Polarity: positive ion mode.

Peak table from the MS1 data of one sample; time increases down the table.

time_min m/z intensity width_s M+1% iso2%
7.30 659.133 1.1e1 4 - -
7.30 159.963 1.0e1 3 - -
7.32 102.091 1.1e1 6 - -
7.34 100.509 1.8e1 12 - -
7.34 303.884 1.0e1 6 - -
7.35 156.959 7.7e0 10 - -
7.36 111.515 1.3e1 4 - -
7.37 112.959 1.5e1 7 - -
7.37 184.981 1.3e1 5 - -
7.37 137.987 8.1e0 7 - -
7.39 158.002 2.5e1 6 - -
7.40 130.007 2.0e1 14 - -
7.41 143.956 1.2e1 3 - -
7.41 149.952 9.1e0 6 - -
7.41 139.019 6.6e0 4 - -
7.42 186.956 4.7e1 14 - -
7.42 112.015 3.8e1 31 - -
7.42 159.963 1.5e1 5 - -
7.42 171.996 1.8e1 10 - -
7.43 331.080 1.0e1 4 - -
7.43 102.090 9.1e0 7 - -
7.44 145.936 1.6e1 2 - -
7.48 111.984 3.1e1 8 - -
7.50 111.980 2.1e1 13 - -
7.50 102.015 2.0e1 5 - -
7.50 138.983 1.1e1 2 - -
7.51 142.969 7.1e0 2 - -
7.52 165.123 5.2e1 3 - -
7.52 323.083 2.6e1 5 - -
7.53 323.077 2.6e1 5 - -
7.53 147.115 3.1e1 6 - -
7.53 283.063 1.6e1 5 - -
7.53 182.979 1.4e1 4 - -
7.53 117.930 6.2e0 4 - -
7.56 211.131 1.7e1 7 - -
7.56 115.963 1.6e1 8 - -
7.57 159.114 4.2e1 7 - -
7.57 613.292 2.5e1 3 - -
7.57 111.517 1.2e1 7 - -
7.57 121.098 7.1e0 6 - -
7.58 177.126 3.7e1 3 - -
7.58 213.145 2.8e1 7 - -
7.58 123.117 9.7e0 4 - -
7.59 612.280 3.2e1 4 - -
7.59 267.063 3.1e1 6 - -
7.59 507.372 2.1e1 4 - -
7.59 377.305 1.8e1 6 - -
7.59 238.061 9.1e0 2 - -
7.59 133.097 1.7e1 6 - -
7.59 151.109 1.3e1 6 - -
7.59 112.958 1.1e1 6 - -
7.60 186.958 4.5e1 6 - -
7.60 278.214 3.5e1 5 - -
7.60 718.394 2.4e1 4 - -
7.62 385.155 4.5e1 4 - -
7.63 143.963 8.1e0 6 - -
7.64 169.983 1.3e1 2 - -
7.67 598.304 4.4e1 4 - -
7.67 135.114 2.9e1 9 - -
7.67 102.014 1.2e1 3 - -
7.68 133.103 2.7e1 8 - -
7.68 752.317 1.0e1 6 - -
7.69 237.146 3.1e1 4 - -
7.69 297.090 1.1e1 6 - -
7.69 117.956 9.8e0 4 - -
7.70 453.269 5.4e1 5 - -
7.70 137.130 3.3e1 5 - -
7.70 267.107 3.0e1 4 - -
7.70 119.086 3.0e1 3 - -
7.70 115.966 2.0e1 10 - -
7.70 538.150 1.0e1 2 - -
7.70 123.081 9.1e0 4 - -
7.70 107.080 8.7e0 6 - -
7.70 109.100 7.1e0 6 - -
7.71 268.075 2.5e1 5 - -
7.71 105.067 1.8e1 4 - -
7.73 133.098 2.5e1 3 - -
7.73 749.298 1.5e1 6 - -
7.74 162.136 3.8e1 6 - -
7.74 139.992 1.4e1 5 - -
7.74 112.964 1.1e1 4 - -
7.75 280.089 1.5e1 4 - -
7.76 149.948 6.1e0 4 - -
7.78 126.956 1.0e1 6 - -
7.79 258.877 9.4e0 5 - -
7.80 113.019 6.1e0 8 - -
7.81 186.954 4.8e1 5 - -
7.81 169.975 1.6e1 12 - -
7.81 114.969 1.4e1 7 - -
7.81 117.949 1.2e1 3 - -
7.81 111.517 1.1e1 5 - -
7.81 1461.253 6.1e0 4 - -
7.82 141.958 5.1e1 8 - -
7.84 158.000 2.6e1 15 - -
7.84 115.962 1.9e1 4 - -
7.84 100.505 1.8e1 3 - -
7.84 112.516 7.0e0 8 - -
7.85 128.951 5.6e1 62 - -
7.85 111.984 2.8e1 9 - -
7.86 186.959 5.5e1 11 - -
